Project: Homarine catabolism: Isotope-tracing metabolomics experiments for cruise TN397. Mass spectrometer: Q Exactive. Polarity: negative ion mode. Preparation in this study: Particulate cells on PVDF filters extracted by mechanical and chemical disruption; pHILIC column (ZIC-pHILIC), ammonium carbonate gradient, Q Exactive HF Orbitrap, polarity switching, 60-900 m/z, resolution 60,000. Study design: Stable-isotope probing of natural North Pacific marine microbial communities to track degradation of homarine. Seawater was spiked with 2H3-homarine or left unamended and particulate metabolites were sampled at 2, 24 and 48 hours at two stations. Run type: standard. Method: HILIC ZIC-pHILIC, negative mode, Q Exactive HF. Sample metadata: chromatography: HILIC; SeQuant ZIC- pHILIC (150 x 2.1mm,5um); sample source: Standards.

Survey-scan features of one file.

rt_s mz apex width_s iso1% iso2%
1360 61.9871 1.0e6 7 - -
1360 80.9640 8.7e5 9 - -
1364 131.0354 6.5e5 82 7 -
1364 120.0557 5.2e5 137 - -
1365 61.9871 1.0e6 22 - -
1366 94.9795 1.0e6 12 - -
1366 61.0006 5.1e5 70 - -
1367 81.0447 7.0e5 209 - -
1368 61.0166 7.5e5 6 - -
1368 82.0399 6.5e5 98 - -
1369 132.9834 6.6e5 80 - -
1370 76.9869 2.0e6 4 - -
1370 80.9640 1.0e6 12 - -
1371 61.0174 6.2e5 4 - -
1377 136.0507 9.2e5 102 - -
1380 94.9795 8.5e5 5 - -
1382 122.0350 1.2e6 31 - -
1384 132.9834 8.0e5 18 - -
1386 94.9795 9.1e5 6 - -
1390 94.9795 9.4e5 6 - -
1392 76.9902 6.5e5 54 - -
1393 132.9834 9.0e5 6 - -
1394 61.0166 6.1e5 11 - -
1395 65.0133 2.0e6 385 - -
1396 73.0157 8.8e5 22 - -
1397 74.9926 4.3e6 497 - -
1398 132.9834 8.9e5 28 - -
1398 90.0086 5.8e5 8 - -
1399 122.0349 1.2e6 8 - -
1400 68.0130 2.5e6 29 - -
1403 76.9902 6.8e5 3 - -
1404 61.9954 5.2e6 5 - -
1405 90.0086 6.5e5 18 - -
1406 99.0189 6.1e5 16 - -
1408 74.9926 4.2e6 97 - -
1408 80.9640 9.0e5 11 - -
1411 65.0133 2.4e6 6 - -
1411 94.9795 9.1e5 19 - -
1414 122.0350 1.6e6 18 - -
1414 136.0507 1.3e6 39 - -
